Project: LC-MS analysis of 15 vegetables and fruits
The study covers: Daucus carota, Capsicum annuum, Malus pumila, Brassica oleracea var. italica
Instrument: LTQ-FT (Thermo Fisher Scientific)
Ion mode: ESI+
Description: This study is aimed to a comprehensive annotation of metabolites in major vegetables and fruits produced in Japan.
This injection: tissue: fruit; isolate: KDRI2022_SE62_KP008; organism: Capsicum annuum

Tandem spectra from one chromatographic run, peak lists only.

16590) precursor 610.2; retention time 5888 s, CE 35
221.0 Th / 7.3
222.1 Th / 2.6
250.9 Th / 2.4
252.1 Th / 2.9
265.0 Th / 3.0
266.9 Th / 26.0
267.9 Th / 10.7
281.1 Th / 7.8
282.1 Th / 5.9
284.8 Th / 3.3
355.1 Th / 74.2
356.1 Th / 100.0
370.9 Th / 4.3
372.0 Th / 5.6
578.1 Th / 4.6
592.4 Th / 4.8
593.4 Th / 6.0
594.6 Th / 2.6

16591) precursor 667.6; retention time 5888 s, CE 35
276.8 Th / 16.0
287.1 Th / 52.5
341.0 Th / 31.6
355.1 Th / 16.2
377.4 Th / 17.8
429.1 Th / 63.9
439.5 Th / 23.2
496.4 Th / 15.5
520.4 Th / 14.3
521.7 Th / 16.9
535.1 Th / 65.6
536.0 Th / 15.9
603.5 Th / 17.8
607.5 Th / 30.0
621.3 Th / 38.3
631.7 Th / 33.4
643.5 Th / 20.4
649.5 Th / 100.0

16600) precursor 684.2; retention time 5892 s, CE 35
206.9 Th / 2.4
221.0 Th / 2.3
267.0 Th / 5.1
281.0 Th / 2.4
295.1 Th / 1.4
325.1 Th / 6.9
341.0 Th / 60.4
355.1 Th / 18.0
358.4 Th / 4.5
359.1 Th / 3.0
429.0 Th / 100.0
444.9 Th / 2.5
625.4 Th / 2.6
642.8 Th / 1.1
665.6 Th / 3.4
666.4 Th / 2.8
667.4 Th / 1.3

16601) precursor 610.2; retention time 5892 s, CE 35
221.0 Th / 6.4
222.0 Th / 2.4
248.9 Th / 1.9
251.1 Th / 1.9
266.9 Th / 24.4
268.0 Th / 19.1
281.0 Th / 10.7
282.1 Th / 7.2
284.8 Th / 4.7
285.9 Th / 2.1
355.0 Th / 81.0
356.1 Th / 100.0
371.1 Th / 3.9
372.0 Th / 5.2
416.1 Th / 3.2
578.0 Th / 3.7
592.3 Th / 3.6
593.6 Th / 5.7

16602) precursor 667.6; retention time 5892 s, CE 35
287.1 Th / 80.2
341.1 Th / 17.6
389.3 Th / 8.8
401.2 Th / 10.6
417.3 Th / 34.0
429.1 Th / 34.6
520.4 Th / 27.0
535.1 Th / 47.1
573.7 Th / 9.7
575.3 Th / 10.0
581.2 Th / 17.5
611.3 Th / 10.4
622.0 Th / 12.4
631.5 Th / 9.6
635.3 Th / 9.9
636.3 Th / 23.4
649.3 Th / 100.0
650.3 Th / 22.8

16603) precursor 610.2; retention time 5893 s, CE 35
221.0 Th / 4.2
267.0 Th / 17.6
268.1 Th / 6.9
269.0 Th / 12.8
281.0 Th / 7.7
282.0 Th / 4.9
283.1 Th / 6.5
305.3 Th / 4.6
355.0 Th / 61.7
356.0 Th / 37.6
357.0 Th / 100.0
370.9 Th / 4.2
372.0 Th / 4.3
372.9 Th / 4.7
417.0 Th / 3.6
579.1 Th / 3.3
593.5 Th / 7.8
594.6 Th / 4.3

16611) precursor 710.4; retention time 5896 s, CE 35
247.1 Th / 5.4
321.2 Th / 4.0
350.9 Th / 4.0
393.1 Th / 5.0
411.1 Th / 4.1
429.2 Th / 100.0
471.3 Th / 6.3
589.2 Th / 3.1
608.3 Th / 3.8
626.4 Th / 2.5
660.0 Th / 2.5
664.3 Th / 21.5
665.5 Th / 3.5
671.8 Th / 2.4
675.0 Th / 8.2
678.6 Th / 3.8
691.8 Th / 8.3
692.5 Th / 3.3

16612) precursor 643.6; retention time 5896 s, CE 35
215.1 Th / 9.5
291.2 Th / 5.0
311.6 Th / 4.8
333.4 Th / 6.9
335.4 Th / 100.0
336.3 Th / 54.0
337.4 Th / 6.4
371.3 Th / 5.9
381.4 Th / 5.7
411.6 Th / 4.2
471.6 Th / 5.7
515.4 Th / 4.3
585.3 Th / 4.2
590.3 Th / 4.3
597.2 Th / 4.8
611.3 Th / 4.9
625.4 Th / 17.7
626.3 Th / 4.0

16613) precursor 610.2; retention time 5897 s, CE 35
221.1 Th / 6.6
267.0 Th / 17.1
268.0 Th / 9.3
269.0 Th / 19.2
281.1 Th / 7.9
282.0 Th / 4.7
283.0 Th / 8.8
286.9 Th / 2.6
305.4 Th / 7.2
355.0 Th / 64.3
356.0 Th / 38.6
357.1 Th / 100.0
370.8 Th / 2.6
373.0 Th / 7.0
578.9 Th / 4.6
593.4 Th / 5.5
594.3 Th / 3.5
595.3 Th / 3.5

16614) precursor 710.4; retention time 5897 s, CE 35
247.1 Th / 5.8
332.4 Th / 5.3
351.6 Th / 5.6
429.1 Th / 100.0
430.1 Th / 58.2
497.4 Th / 4.6
499.1 Th / 5.9
505.2 Th / 6.4
563.2 Th / 5.6
623.3 Th / 4.6
625.2 Th / 5.8
641.3 Th / 4.8
651.1 Th / 5.4
657.1 Th / 5.0
665.4 Th / 13.3
676.1 Th / 10.9
693.1 Th / 19.2
693.8 Th / 16.2

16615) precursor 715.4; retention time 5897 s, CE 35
287.1 Th / 4.1
307.2 Th / 3.3
359.3 Th / 3.0
404.4 Th / 2.0
451.3 Th / 56.7
452.4 Th / 5.0
469.4 Th / 100.0
470.4 Th / 8.8
485.4 Th / 2.4
511.3 Th / 2.3
519.4 Th / 7.3
613.1 Th / 1.7
641.2 Th / 3.9
669.3 Th / 1.8
696.5 Th / 5.7
697.6 Th / 4.0
698.7 Th / 1.9
699.5 Th / 2.0

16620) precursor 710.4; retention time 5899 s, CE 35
246.9 Th / 1.5
319.7 Th / 2.4
321.0 Th / 2.8
350.8 Th / 3.4
392.5 Th / 3.0
411.0 Th / 4.8
429.0 Th / 100.0
573.5 Th / 1.5
608.2 Th / 2.5
625.1 Th / 2.3
649.5 Th / 1.2
660.4 Th / 2.3
664.4 Th / 12.7
665.6 Th / 1.9
673.8 Th / 2.5
675.0 Th / 7.9
678.6 Th / 1.8
692.5 Th / 5.4

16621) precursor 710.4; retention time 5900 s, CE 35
309.6 Th / 6.2
321.2 Th / 9.8
350.9 Th / 12.5
352.0 Th / 14.5
408.1 Th / 5.5
429.1 Th / 100.0
430.1 Th / 81.0
607.3 Th / 5.0
610.3 Th / 7.6
643.9 Th / 5.1
647.3 Th / 5.7
661.4 Th / 15.1
665.4 Th / 13.4
666.2 Th / 5.8
674.5 Th / 4.7
676.2 Th / 13.2
679.3 Th / 6.0
692.6 Th / 20.5

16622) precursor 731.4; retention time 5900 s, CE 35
385.1 Th / 56.7
401.4 Th / 28.2
423.5 Th / 25.9
511.4 Th / 24.9
519.5 Th / 34.1
551.2 Th / 26.5
573.6 Th / 30.9
629.6 Th / 27.6
635.5 Th / 26.2
657.0 Th / 41.6
658.2 Th / 26.1
671.6 Th / 71.8
681.5 Th / 45.4
694.7 Th / 41.8
697.3 Th / 44.5
699.5 Th / 51.2
712.6 Th / 33.7
713.5 Th / 100.0

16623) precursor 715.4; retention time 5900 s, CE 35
287.1 Th / 4.8
336.5 Th / 1.2
379.2 Th / 1.8
413.4 Th / 1.0
419.4 Th / 1.0
451.3 Th / 58.7
452.3 Th / 5.4
459.6 Th / 1.3
469.3 Th / 100.0
470.4 Th / 5.6
483.3 Th / 1.0
519.5 Th / 1.1
549.3 Th / 1.2
613.4 Th / 2.2
637.2 Th / 1.2
641.4 Th / 2.1
696.1 Th / 1.6
697.1 Th / 5.5

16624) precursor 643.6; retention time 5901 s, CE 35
254.9 Th / 4.0
262.8 Th / 4.0
281.1 Th / 9.3
308.1 Th / 8.8
318.2 Th / 4.7
333.4 Th / 5.5
335.4 Th / 100.0
336.4 Th / 37.3
355.2 Th / 4.6
389.4 Th / 4.7
401.3 Th / 3.9
576.4 Th / 4.9
598.6 Th / 7.3
607.4 Th / 12.0
612.4 Th / 3.9
613.2 Th / 4.4
625.1 Th / 17.5
626.0 Th / 15.0

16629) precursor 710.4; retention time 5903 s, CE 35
247.1 Th / 4.1
321.3 Th / 7.1
333.3 Th / 1.8
350.9 Th / 8.2
355.3 Th / 1.8
393.0 Th / 4.0
410.9 Th / 5.8
428.5 Th / 4.0
429.2 Th / 100.0
435.0 Th / 1.9
471.1 Th / 1.8
608.5 Th / 2.1
664.2 Th / 15.8
665.3 Th / 1.8
674.8 Th / 9.1
679.5 Th / 2.4
691.5 Th / 2.9
692.6 Th / 3.8

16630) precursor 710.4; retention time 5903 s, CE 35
247.2 Th / 6.2
389.2 Th / 4.3
392.2 Th / 4.9
392.9 Th / 5.8
428.4 Th / 10.6
429.0 Th / 100.0
430.1 Th / 56.7
547.0 Th / 4.3
565.8 Th / 4.5
567.8 Th / 4.5
624.9 Th / 5.1
643.6 Th / 5.7
650.9 Th / 3.9
661.4 Th / 4.8
665.3 Th / 12.3
675.0 Th / 10.6
676.0 Th / 7.8
693.4 Th / 21.2

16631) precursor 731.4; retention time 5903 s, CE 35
211.2 Th / 28.7
270.0 Th / 26.0
316.9 Th / 30.1
536.3 Th / 29.0
542.3 Th / 25.3
557.5 Th / 25.0
657.2 Th / 33.4
667.1 Th / 28.2
669.4 Th / 36.2
673.5 Th / 31.8
677.5 Th / 43.7
685.5 Th / 26.5
690.0 Th / 29.2
695.5 Th / 42.6
699.3 Th / 26.1
712.5 Th / 97.9
713.4 Th / 100.0
731.6 Th / 24.8

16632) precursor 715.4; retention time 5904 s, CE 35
287.2 Th / 3.0
359.2 Th / 3.1
379.2 Th / 2.0
413.2 Th / 2.1
451.3 Th / 50.8
452.2 Th / 6.5
469.3 Th / 100.0
470.3 Th / 9.7
473.1 Th / 2.0
509.1 Th / 1.4
517.4 Th / 2.3
519.0 Th / 1.9
551.5 Th / 1.7
574.2 Th / 1.6
655.4 Th / 1.6
683.3 Th / 1.5
696.5 Th / 4.9
697.4 Th / 6.5

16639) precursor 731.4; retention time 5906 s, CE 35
375.1 Th / 13.2
384.4 Th / 14.7
385.1 Th / 13.0
391.4 Th / 15.0
480.9 Th / 17.1
485.4 Th / 25.2
535.4 Th / 26.3
663.4 Th / 23.4
664.5 Th / 14.7
667.0 Th / 13.6
670.0 Th / 15.9
670.8 Th / 19.0
681.5 Th / 27.4
684.7 Th / 20.3
685.6 Th / 14.0
694.6 Th / 22.6
712.5 Th / 100.0
713.4 Th / 66.4

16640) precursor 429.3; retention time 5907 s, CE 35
127.0 Th / 7.1
138.9 Th / 4.6
168.9 Th / 5.1
187.0 Th / 2.8
223.0 Th / 2.4
225.2 Th / 3.4
243.2 Th / 2.4
287.1 Th / 2.1
321.3 Th / 31.4
341.0 Th / 100.0
350.8 Th / 27.7
355.1 Th / 2.6
357.5 Th / 2.2
358.7 Th / 14.0
369.2 Th / 2.1
392.8 Th / 13.8
410.4 Th / 4.6
411.2 Th / 25.8

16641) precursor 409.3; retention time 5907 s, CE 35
145.0 Th / 10.2
151.0 Th / 9.9
165.1 Th / 12.6
183.1 Th / 9.3
201.1 Th / 17.9
203.1 Th / 11.1
209.2 Th / 10.2
211.1 Th / 12.1
221.1 Th / 72.4
229.1 Th / 9.8
231.0 Th / 9.2
287.3 Th / 30.6
300.2 Th / 35.2
317.2 Th / 13.0
329.4 Th / 16.1
335.3 Th / 13.4
373.3 Th / 13.4
391.2 Th / 100.0

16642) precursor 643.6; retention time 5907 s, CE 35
230.3 Th / 5.8
308.3 Th / 3.9
309.2 Th / 5.2
325.1 Th / 3.0
333.3 Th / 4.1
335.4 Th / 100.0
336.4 Th / 38.4
372.2 Th / 4.7
397.2 Th / 3.3
503.4 Th / 3.0
520.3 Th / 3.5
543.4 Th / 4.3
555.3 Th / 3.0
582.5 Th / 4.2
596.5 Th / 2.9
608.2 Th / 4.9
625.6 Th / 16.8
626.6 Th / 5.4

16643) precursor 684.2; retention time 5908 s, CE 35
251.0 Th / 3.1
267.1 Th / 4.5
268.1 Th / 2.6
281.0 Th / 3.6
325.1 Th / 6.9
326.0 Th / 5.9
341.0 Th / 64.5
342.1 Th / 28.2
355.0 Th / 29.2
356.1 Th / 14.1
358.6 Th / 7.2
359.4 Th / 3.7
429.0 Th / 100.0
430.0 Th / 62.5
446.0 Th / 3.0
625.5 Th / 10.2
642.9 Th / 4.2
666.7 Th / 3.2

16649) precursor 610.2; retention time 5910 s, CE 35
221.0 Th / 4.9
250.9 Th / 1.8
267.0 Th / 21.9
281.1 Th / 10.2
285.0 Th / 2.4
355.0 Th / 100.0
370.9 Th / 4.2
401.1 Th / 1.2
415.1 Th / 1.1
489.0 Th / 1.5
576.8 Th / 2.2
591.4 Th / 1.1
592.7 Th / 2.3

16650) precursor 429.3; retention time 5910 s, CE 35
127.0 Th / 6.6
138.8 Th / 4.2
168.8 Th / 5.6
186.9 Th / 3.0
225.1 Th / 3.0
243.3 Th / 2.6
303.3 Th / 2.0
309.1 Th / 1.9
321.2 Th / 32.4
341.1 Th / 100.0
351.0 Th / 29.9
358.3 Th / 10.3
359.0 Th / 5.8
368.9 Th / 1.6
381.7 Th / 2.6
392.2 Th / 4.0
392.9 Th / 18.0
411.1 Th / 29.1

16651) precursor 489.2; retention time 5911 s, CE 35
156.9 Th / 24.9
162.8 Th / 8.9
167.1 Th / 8.5
173.0 Th / 8.7
184.9 Th / 8.3
207.1 Th / 11.2
209.0 Th / 24.8
229.1 Th / 36.9
231.0 Th / 11.5
233.1 Th / 15.4
247.1 Th / 28.0
265.0 Th / 13.8
281.1 Th / 8.7
293.1 Th / 61.3
369.2 Th / 40.0
383.2 Th / 89.7
401.0 Th / 100.0
471.3 Th / 51.6

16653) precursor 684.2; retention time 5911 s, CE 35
207.0 Th / 3.3
250.9 Th / 3.7
267.0 Th / 4.5
281.1 Th / 3.7
282.0 Th / 3.0
325.0 Th / 8.2
326.0 Th / 3.0
341.0 Th / 57.3
342.1 Th / 32.8
355.1 Th / 22.4
356.1 Th / 7.9
358.5 Th / 7.3
359.7 Th / 3.5
429.0 Th / 100.0
430.0 Th / 75.6
625.4 Th / 5.7
626.5 Th / 4.3
666.9 Th / 4.1

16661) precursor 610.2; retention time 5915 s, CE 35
221.1 Th / 4.0
251.0 Th / 1.8
267.0 Th / 18.8
281.0 Th / 8.7
285.0 Th / 3.0
339.1 Th / 1.2
355.1 Th / 100.0
371.0 Th / 4.2
415.1 Th / 1.8
489.1 Th / 1.1
577.1 Th / 2.0
591.3 Th / 1.2
592.6 Th / 2.6

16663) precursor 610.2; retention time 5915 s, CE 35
221.0 Th / 5.1
222.1 Th / 4.6
251.0 Th / 1.6
267.0 Th / 19.7
268.0 Th / 15.8
281.0 Th / 10.6
282.0 Th / 8.7
284.9 Th / 3.0
340.0 Th / 1.6
355.0 Th / 71.2
356.0 Th / 100.0
371.0 Th / 3.4
372.0 Th / 6.0
416.0 Th / 2.8
489.9 Th / 1.6
577.8 Th / 2.4
592.5 Th / 2.1
593.6 Th / 7.8

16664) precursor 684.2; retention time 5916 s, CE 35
207.0 Th / 2.3
221.0 Th / 3.6
250.9 Th / 3.4
265.0 Th / 1.1
267.0 Th / 4.8
281.1 Th / 3.5
295.0 Th / 1.8
325.0 Th / 6.9
341.0 Th / 48.8
355.0 Th / 18.5
358.6 Th / 7.5
429.0 Th / 100.0
445.1 Th / 2.1
489.1 Th / 1.2
625.4 Th / 3.7
643.0 Th / 1.6
665.5 Th / 1.2
666.7 Th / 2.9

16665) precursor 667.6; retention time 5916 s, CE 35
280.5 Th / 13.3
287.1 Th / 93.0
340.9 Th / 33.8
359.2 Th / 19.9
389.2 Th / 27.5
429.2 Th / 28.6
461.3 Th / 10.7
495.4 Th / 41.5
523.6 Th / 12.5
535.1 Th / 84.9
536.2 Th / 21.2
545.4 Th / 10.4
589.5 Th / 14.2
599.8 Th / 14.8
618.0 Th / 19.2
632.2 Th / 10.4
649.5 Th / 100.0
650.4 Th / 17.4

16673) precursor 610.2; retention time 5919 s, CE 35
221.0 Th / 5.9
251.0 Th / 1.7
267.0 Th / 19.8
281.0 Th / 9.4
285.0 Th / 2.8
355.0 Th / 100.0
371.0 Th / 5.2
415.1 Th / 1.8
489.0 Th / 1.2
576.8 Th / 2.0
591.4 Th / 1.0
592.5 Th / 1.2

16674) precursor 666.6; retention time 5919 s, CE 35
287.2 Th / 41.9
307.1 Th / 43.2
311.4 Th / 83.8
335.8 Th / 34.3
403.2 Th / 26.8
420.6 Th / 48.7
535.0 Th / 37.6
577.6 Th / 27.1
595.1 Th / 24.2
610.3 Th / 83.6
617.1 Th / 35.0
620.3 Th / 29.2
625.0 Th / 25.9
631.6 Th / 43.2
635.4 Th / 87.6
648.2 Th / 91.6
649.3 Th / 100.0
650.0 Th / 33.1

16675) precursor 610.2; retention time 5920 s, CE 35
221.0 Th / 5.9
222.1 Th / 4.3
249.0 Th / 2.0
250.6 Th / 3.0
266.9 Th / 25.4
268.0 Th / 13.9
281.0 Th / 8.3
282.1 Th / 9.4
285.0 Th / 2.9
355.1 Th / 88.7
356.0 Th / 100.0
370.9 Th / 4.3
371.9 Th / 4.1
416.0 Th / 2.2
490.0 Th / 3.0
578.0 Th / 5.1
592.5 Th / 2.6
593.6 Th / 4.7

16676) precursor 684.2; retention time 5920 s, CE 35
207.2 Th / 1.1
220.9 Th / 3.4
222.8 Th / 1.3
251.0 Th / 2.6
267.0 Th / 4.5
281.1 Th / 3.5
284.9 Th / 1.0
325.1 Th / 6.6
341.0 Th / 58.8
355.1 Th / 19.4
358.1 Th / 1.4
358.8 Th / 4.4
429.0 Th / 100.0
444.8 Th / 3.6
625.4 Th / 3.6
643.1 Th / 1.2
665.3 Th / 2.7

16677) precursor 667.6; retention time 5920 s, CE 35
287.0 Th / 100.0
341.1 Th / 14.2
355.3 Th / 11.3
399.2 Th / 11.6
413.5 Th / 13.3
415.0 Th / 11.6
429.1 Th / 16.1
441.5 Th / 11.0
501.2 Th / 20.8
535.1 Th / 52.1
600.2 Th / 21.3
617.9 Th / 13.1
621.7 Th / 23.5
623.5 Th / 11.7
635.2 Th / 12.0
636.1 Th / 16.9
649.4 Th / 88.5
650.3 Th / 13.3

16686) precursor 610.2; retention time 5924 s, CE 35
221.0 Th / 7.1
222.1 Th / 4.1
251.1 Th / 2.7
266.9 Th / 23.2
268.1 Th / 17.0
281.1 Th / 10.4
282.0 Th / 10.7
285.0 Th / 4.7
355.1 Th / 95.0
356.1 Th / 100.0
371.0 Th / 4.4
372.0 Th / 5.0
416.1 Th / 3.6
490.0 Th / 2.9
577.5 Th / 4.0
578.1 Th / 2.6
592.4 Th / 2.4
593.6 Th / 4.9

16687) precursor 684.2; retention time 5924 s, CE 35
207.0 Th / 1.0
221.1 Th / 2.7
251.0 Th / 1.4
267.1 Th / 2.3
281.1 Th / 2.9
325.0 Th / 8.8
341.0 Th / 51.1
355.1 Th / 19.2
358.7 Th / 9.2
400.8 Th / 1.2
429.0 Th / 100.0
445.0 Th / 2.0
625.5 Th / 2.7
641.6 Th / 1.1
665.3 Th / 1.9
666.2 Th / 2.1
667.0 Th / 1.5

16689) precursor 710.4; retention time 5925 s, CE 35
243.1 Th / 5.4
321.2 Th / 19.8
350.7 Th / 8.0
378.4 Th / 5.7
410.9 Th / 9.0
429.1 Th / 100.0
623.1 Th / 11.5
636.2 Th / 5.2
638.4 Th / 5.6
660.6 Th / 8.7
664.4 Th / 35.1
665.3 Th / 15.3
673.9 Th / 9.7
674.9 Th / 23.9
679.2 Th / 6.5
691.4 Th / 8.2
692.3 Th / 14.0
693.4 Th / 9.4

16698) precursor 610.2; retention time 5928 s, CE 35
221.0 Th / 5.0
267.0 Th / 18.7
268.0 Th / 8.6
269.1 Th / 16.0
281.1 Th / 7.4
282.0 Th / 4.8
283.1 Th / 7.2
287.0 Th / 4.3
305.3 Th / 4.1
355.1 Th / 69.8
356.0 Th / 44.2
357.1 Th / 100.0
371.0 Th / 3.3
373.0 Th / 5.2
417.0 Th / 3.4
579.0 Th / 5.2
593.4 Th / 3.2
594.7 Th / 3.9

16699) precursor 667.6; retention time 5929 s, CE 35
285.6 Th / 13.5
287.1 Th / 59.3
349.2 Th / 15.8
375.1 Th / 11.9
389.5 Th / 16.6
415.1 Th / 18.2
426.3 Th / 15.7
429.1 Th / 37.9
475.0 Th / 27.1
495.4 Th / 16.6
535.0 Th / 83.0
577.9 Th / 11.4
593.3 Th / 14.1
597.3 Th / 12.3
621.3 Th / 16.7
635.3 Th / 18.2
648.8 Th / 16.5
649.6 Th / 100.0

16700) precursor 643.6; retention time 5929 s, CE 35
209.2 Th / 4.0
309.4 Th / 3.3
333.3 Th / 3.6
335.4 Th / 100.0
336.4 Th / 24.2
337.4 Th / 4.8
345.2 Th / 7.3
347.3 Th / 5.3
379.9 Th / 3.2
409.4 Th / 3.5
455.5 Th / 4.0
565.0 Th / 3.1
571.3 Th / 3.3
576.5 Th / 3.5
585.5 Th / 3.3
624.9 Th / 21.9
625.6 Th / 14.1
626.5 Th / 4.5

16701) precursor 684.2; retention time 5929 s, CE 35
207.0 Th / 3.0
221.1 Th / 3.7
267.1 Th / 4.8
281.2 Th / 4.2
325.1 Th / 5.8
326.1 Th / 3.0
341.0 Th / 64.2
342.1 Th / 22.4
355.0 Th / 26.7
356.1 Th / 11.2
358.9 Th / 4.7
429.0 Th / 100.0
430.1 Th / 62.0
625.5 Th / 8.9
626.5 Th / 3.5
643.0 Th / 3.2
666.7 Th / 3.1
667.5 Th / 3.2

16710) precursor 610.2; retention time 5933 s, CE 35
221.1 Th / 7.0
222.0 Th / 4.2
223.1 Th / 4.2
267.0 Th / 17.1
268.0 Th / 11.3
269.0 Th / 19.6
281.0 Th / 14.4
282.0 Th / 5.0
283.0 Th / 11.6
305.3 Th / 3.5
355.0 Th / 79.8
356.1 Th / 55.0
357.0 Th / 100.0
372.0 Th / 3.8
373.1 Th / 4.4
417.0 Th / 5.7
593.5 Th / 4.0
594.4 Th / 5.3

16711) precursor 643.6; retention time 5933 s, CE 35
221.4 Th / 2.5
308.4 Th / 7.0
309.4 Th / 4.9
335.3 Th / 100.0
336.4 Th / 30.2
337.4 Th / 6.0
345.2 Th / 3.7
361.0 Th / 3.7
373.5 Th / 2.6
392.2 Th / 2.9
471.1 Th / 3.4
534.2 Th / 3.5
553.1 Th / 5.9
597.6 Th / 11.5
607.5 Th / 2.6
615.2 Th / 3.4
625.5 Th / 25.2
626.4 Th / 2.8

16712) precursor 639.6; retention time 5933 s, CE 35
335.4 Th / 5.7
369.3 Th / 4.3
371.2 Th / 9.1
387.2 Th / 6.2
389.2 Th / 35.5
407.0 Th / 26.3
500.2 Th / 13.5
506.2 Th / 8.7
531.7 Th / 5.8
532.3 Th / 20.2
561.2 Th / 4.0
563.3 Th / 6.0
581.5 Th / 16.5
597.3 Th / 3.9
607.1 Th / 3.1
611.4 Th / 10.3
621.3 Th / 100.0
622.3 Th / 4.0

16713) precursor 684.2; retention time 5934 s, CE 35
251.0 Th / 10.8
266.9 Th / 5.4
281.0 Th / 5.3
282.9 Th / 7.3
325.1 Th / 7.3
341.0 Th / 43.9
342.0 Th / 29.8
343.0 Th / 46.6
355.0 Th / 19.1
356.0 Th / 12.5
357.1 Th / 14.2
358.7 Th / 6.8
429.0 Th / 69.8
430.0 Th / 74.3
431.0 Th / 100.0
626.3 Th / 6.7
627.5 Th / 5.2
667.2 Th / 5.4

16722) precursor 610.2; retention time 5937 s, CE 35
221.1 Th / 7.1
267.0 Th / 19.6
268.0 Th / 6.4
269.1 Th / 15.1
281.1 Th / 8.8
282.1 Th / 4.1
283.0 Th / 7.3
286.9 Th / 2.7
305.3 Th / 2.9
355.1 Th / 64.2
356.1 Th / 49.4
357.0 Th / 100.0
371.0 Th / 2.8
373.1 Th / 5.6
417.0 Th / 3.9
578.9 Th / 4.2
593.5 Th / 3.3
594.6 Th / 2.7

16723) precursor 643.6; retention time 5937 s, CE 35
309.5 Th / 4.9
335.4 Th / 100.0
336.3 Th / 30.3
337.4 Th / 5.8
372.2 Th / 2.3
391.2 Th / 2.3
425.3 Th / 5.3
579.1 Th / 3.9
581.2 Th / 3.3
583.4 Th / 2.3
585.4 Th / 4.7
597.6 Th / 3.3
607.4 Th / 2.8
608.3 Th / 5.0
611.5 Th / 2.4
613.4 Th / 4.5
615.9 Th / 2.9
625.3 Th / 13.9

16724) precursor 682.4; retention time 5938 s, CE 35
218.7 Th / 2.1
247.1 Th / 2.7
257.0 Th / 3.7
349.3 Th / 2.6
355.1 Th / 4.0
367.3 Th / 2.4
371.3 Th / 2.8
383.3 Th / 3.3
393.4 Th / 2.2
401.1 Th / 100.0
422.2 Th / 2.4
579.4 Th / 2.3
592.4 Th / 3.0
615.2 Th / 5.0
646.8 Th / 5.7
663.6 Th / 6.0
664.4 Th / 9.5
682.3 Th / 2.5

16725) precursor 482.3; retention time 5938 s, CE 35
182.0 Th / 2.9
268.8 Th / 1.6
270.9 Th / 2.3
280.2 Th / 1.3
283.1 Th / 11.9
285.1 Th / 1.6
302.2 Th / 1.9
331.4 Th / 1.4
339.3 Th / 1.4
341.4 Th / 71.8
421.2 Th / 9.4
423.5 Th / 2.0
433.2 Th / 8.6
436.7 Th / 2.0
451.1 Th / 4.9
464.1 Th / 100.0
465.3 Th / 13.8
466.4 Th / 2.3

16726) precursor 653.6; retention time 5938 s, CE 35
201.0 Th / 11.8
305.1 Th / 6.4
312.9 Th / 5.8
319.2 Th / 10.5
333.2 Th / 7.2
355.2 Th / 12.9
369.4 Th / 12.0
371.2 Th / 8.8
383.3 Th / 48.2
389.3 Th / 11.2
400.6 Th / 10.1
401.3 Th / 12.9
414.9 Th / 6.3
567.5 Th / 7.5
625.3 Th / 6.0
634.8 Th / 13.1
635.6 Th / 100.0
636.7 Th / 16.5

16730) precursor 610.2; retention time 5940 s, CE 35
221.1 Th / 5.0
249.1 Th / 1.1
250.9 Th / 1.7
265.1 Th / 1.0
267.0 Th / 20.0
269.1 Th / 1.2
281.0 Th / 9.7
284.9 Th / 2.7
355.0 Th / 100.0
370.9 Th / 4.1
415.1 Th / 2.2
488.9 Th / 1.2
577.0 Th / 2.2
592.6 Th / 1.4

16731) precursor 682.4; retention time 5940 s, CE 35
247.0 Th / 5.3
251.0 Th / 2.0
257.2 Th / 1.8
390.2 Th / 4.4
400.5 Th / 3.7
401.3 Th / 100.0
411.3 Th / 2.3
435.4 Th / 2.1
587.2 Th / 2.3
606.5 Th / 1.9
609.5 Th / 2.2
610.3 Th / 1.5
620.4 Th / 1.6
622.8 Th / 3.0
627.6 Th / 2.0
646.9 Th / 5.4
663.6 Th / 10.7
664.5 Th / 11.5

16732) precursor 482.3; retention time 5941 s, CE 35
198.1 Th / 2.3
252.1 Th / 1.5
283.3 Th / 4.6
307.4 Th / 3.1
310.4 Th / 2.5
331.1 Th / 1.5
341.4 Th / 93.4
358.8 Th / 3.0
421.1 Th / 8.3
422.9 Th / 2.6
432.9 Th / 4.4
436.4 Th / 3.0
437.2 Th / 2.7
445.9 Th / 1.9
451.3 Th / 3.5
455.8 Th / 2.1
464.2 Th / 100.0
465.3 Th / 11.9

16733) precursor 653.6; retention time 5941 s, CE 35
201.0 Th / 7.2
215.1 Th / 12.2
229.0 Th / 10.2
271.3 Th / 10.1
333.3 Th / 7.9
369.3 Th / 10.0
373.3 Th / 9.3
383.3 Th / 53.8
389.4 Th / 9.1
401.2 Th / 25.2
403.2 Th / 8.5
439.3 Th / 8.6
470.9 Th / 8.4
494.9 Th / 7.5
592.4 Th / 7.7
599.5 Th / 10.1
635.5 Th / 100.0
636.9 Th / 19.1

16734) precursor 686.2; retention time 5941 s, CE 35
251.0 Th / 7.5
281.0 Th / 5.5
327.0 Th / 6.9
341.0 Th / 46.1
342.0 Th / 37.8
343.0 Th / 41.9
355.0 Th / 14.2
356.0 Th / 14.1
357.1 Th / 12.8
359.7 Th / 8.2
360.5 Th / 4.3
429.0 Th / 75.6
430.0 Th / 64.8
431.0 Th / 100.0
626.5 Th / 11.9
644.1 Th / 4.9
667.7 Th / 6.3
668.5 Th / 5.0

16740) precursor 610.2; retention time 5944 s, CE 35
221.1 Th / 6.5
250.8 Th / 1.6
265.0 Th / 1.3
267.0 Th / 18.5
281.0 Th / 9.9
285.0 Th / 2.4
355.0 Th / 100.0
370.9 Th / 4.8
415.1 Th / 2.6
489.1 Th / 2.0
576.8 Th / 2.5
591.4 Th / 1.6
592.7 Th / 2.1

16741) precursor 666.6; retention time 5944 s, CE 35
213.1 Th / 25.7
237.1 Th / 28.5
259.1 Th / 23.8
287.1 Th / 100.0
358.1 Th / 20.2
371.2 Th / 17.7
379.3 Th / 29.8
454.5 Th / 17.8
491.5 Th / 18.9
535.2 Th / 64.8
550.6 Th / 18.9
569.3 Th / 17.8
608.9 Th / 39.6
609.6 Th / 33.8
635.2 Th / 47.6
638.5 Th / 20.4
648.3 Th / 97.1
649.1 Th / 58.6

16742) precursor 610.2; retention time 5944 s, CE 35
221.1 Th / 6.7
222.0 Th / 6.2
267.0 Th / 27.4
268.0 Th / 14.8
281.0 Th / 11.3
282.1 Th / 8.1
284.9 Th / 4.4
285.9 Th / 1.9
355.1 Th / 100.0
356.0 Th / 99.6
371.0 Th / 6.7
372.1 Th / 3.7
415.2 Th / 1.8
416.1 Th / 2.5
490.0 Th / 1.7
578.0 Th / 3.0
592.6 Th / 1.9
593.5 Th / 2.2

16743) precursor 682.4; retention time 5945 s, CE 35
247.1 Th / 3.1
265.3 Th / 2.0
355.2 Th / 2.0
373.2 Th / 4.1
383.3 Th / 2.0
401.2 Th / 100.0
411.3 Th / 3.1
435.5 Th / 2.4
474.9 Th / 2.2
506.0 Th / 2.5
636.3 Th / 2.6
637.6 Th / 2.5
638.7 Th / 2.0
646.6 Th / 4.3
647.2 Th / 3.5
663.7 Th / 14.9
664.6 Th / 17.1
665.6 Th / 2.3

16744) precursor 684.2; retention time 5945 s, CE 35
206.9 Th / 1.6
220.9 Th / 3.5
251.0 Th / 2.3
267.0 Th / 2.9
281.1 Th / 2.9
295.1 Th / 1.6
325.0 Th / 11.2
341.0 Th / 49.9
355.1 Th / 23.4
358.7 Th / 6.6
401.2 Th / 9.6
402.3 Th / 9.6
429.0 Th / 100.0
445.0 Th / 2.6
625.4 Th / 4.0
642.5 Th / 1.3
665.5 Th / 2.8
666.5 Th / 2.4

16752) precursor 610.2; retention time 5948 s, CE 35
221.1 Th / 5.4
251.0 Th / 1.7
267.0 Th / 20.2
281.0 Th / 9.7
285.0 Th / 2.7
355.0 Th / 100.0
371.0 Th / 5.4
415.0 Th / 2.5
488.9 Th / 1.5
577.0 Th / 1.6
591.4 Th / 1.4
592.6 Th / 1.8

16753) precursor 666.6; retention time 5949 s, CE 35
222.8 Th / 18.1
271.0 Th / 24.4
287.0 Th / 74.3
354.8 Th / 23.4
413.1 Th / 19.4
520.0 Th / 18.5
534.3 Th / 35.0
535.0 Th / 19.3
554.2 Th / 23.1
580.7 Th / 21.2
592.1 Th / 23.6
595.6 Th / 19.3
609.3 Th / 54.6
631.3 Th / 31.0
634.9 Th / 41.1
648.7 Th / 82.7
649.5 Th / 100.0
666.9 Th / 21.4

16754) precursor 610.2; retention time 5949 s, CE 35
221.0 Th / 5.5
222.1 Th / 3.1
266.2 Th / 2.0
266.9 Th / 18.7
268.1 Th / 15.1
281.0 Th / 9.2
282.1 Th / 7.1
284.9 Th / 3.0
285.9 Th / 2.4
355.0 Th / 84.8
356.0 Th / 100.0
371.1 Th / 3.6
372.0 Th / 6.5
415.0 Th / 1.9
416.2 Th / 1.8
490.0 Th / 2.8
577.9 Th / 4.7
593.5 Th / 3.4

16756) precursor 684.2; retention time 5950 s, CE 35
221.0 Th / 2.5
250.9 Th / 3.8
267.0 Th / 4.7
281.0 Th / 2.9
325.1 Th / 11.2
341.1 Th / 51.8
355.1 Th / 15.7
358.6 Th / 8.4
401.1 Th / 6.5
402.2 Th / 10.4
429.0 Th / 100.0
444.9 Th / 2.1
489.1 Th / 1.6
625.4 Th / 3.3
642.9 Th / 2.0
647.7 Th / 1.4
665.6 Th / 4.0
666.6 Th / 1.4

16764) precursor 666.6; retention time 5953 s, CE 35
286.1 Th / 15.0
287.1 Th / 51.7
324.5 Th / 18.6
358.1 Th / 22.2
386.2 Th / 12.9
451.4 Th / 19.5
549.5 Th / 18.4
550.7 Th / 18.1
554.3 Th / 14.3
562.4 Th / 13.3
563.6 Th / 17.5
570.3 Th / 16.8
595.8 Th / 37.9
599.4 Th / 18.8
621.0 Th / 13.2
634.4 Th / 39.2
648.4 Th / 89.6
649.3 Th / 100.0

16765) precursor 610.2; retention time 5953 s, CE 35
221.0 Th / 6.8
222.1 Th / 3.9
252.0 Th / 1.8
266.2 Th / 1.4
267.0 Th / 17.8
268.1 Th / 14.1
281.0 Th / 10.3
282.1 Th / 5.4
284.9 Th / 3.5
285.9 Th / 1.9
355.0 Th / 83.4
356.1 Th / 100.0
370.9 Th / 3.1
372.0 Th / 3.1
416.1 Th / 2.4
577.9 Th / 3.2
592.4 Th / 1.6
593.5 Th / 3.0

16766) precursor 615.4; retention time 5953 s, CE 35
223.0 Th / 3.8
261.3 Th / 5.9
269.0 Th / 4.0
287.3 Th / 3.7
307.4 Th / 7.6
356.3 Th / 3.2
358.1 Th / 5.4
359.1 Th / 6.5
360.1 Th / 5.4
371.3 Th / 3.1
415.1 Th / 3.4
429.3 Th / 9.6
447.3 Th / 3.6
557.5 Th / 10.8
579.3 Th / 7.8
583.2 Th / 4.1
597.4 Th / 100.0
598.3 Th / 8.2

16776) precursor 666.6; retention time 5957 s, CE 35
287.1 Th / 97.8
340.9 Th / 21.5
343.2 Th / 15.2
355.0 Th / 19.6
356.5 Th / 13.4
389.3 Th / 20.9
393.2 Th / 13.1
399.3 Th / 15.3
411.2 Th / 17.5
415.5 Th / 17.7
429.0 Th / 35.6
461.8 Th / 12.6
535.1 Th / 87.5
607.7 Th / 11.8
631.4 Th / 16.7
636.3 Th / 12.3
649.3 Th / 100.0
650.3 Th / 55.6

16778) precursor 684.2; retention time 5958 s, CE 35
221.1 Th / 3.4
250.9 Th / 2.8
267.1 Th / 4.5
281.0 Th / 5.3
325.1 Th / 8.4
341.0 Th / 56.3
355.1 Th / 18.8
358.2 Th / 1.6
358.8 Th / 5.1
371.1 Th / 2.0
401.1 Th / 3.0
402.2 Th / 3.6
429.0 Th / 100.0
445.0 Th / 2.5
625.4 Th / 6.8
642.7 Th / 3.8
665.5 Th / 3.1
666.4 Th / 2.0

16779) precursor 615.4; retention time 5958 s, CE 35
234.3 Th / 5.0
235.2 Th / 4.2
307.2 Th / 4.3
308.2 Th / 4.4
309.4 Th / 23.4
311.1 Th / 4.0
335.3 Th / 6.4
357.2 Th / 5.4
360.2 Th / 6.8
361.5 Th / 4.1
429.5 Th / 5.6
430.6 Th / 9.1
509.1 Th / 7.7
518.4 Th / 4.5
558.5 Th / 5.6
597.8 Th / 16.3
598.4 Th / 100.0
599.6 Th / 11.0
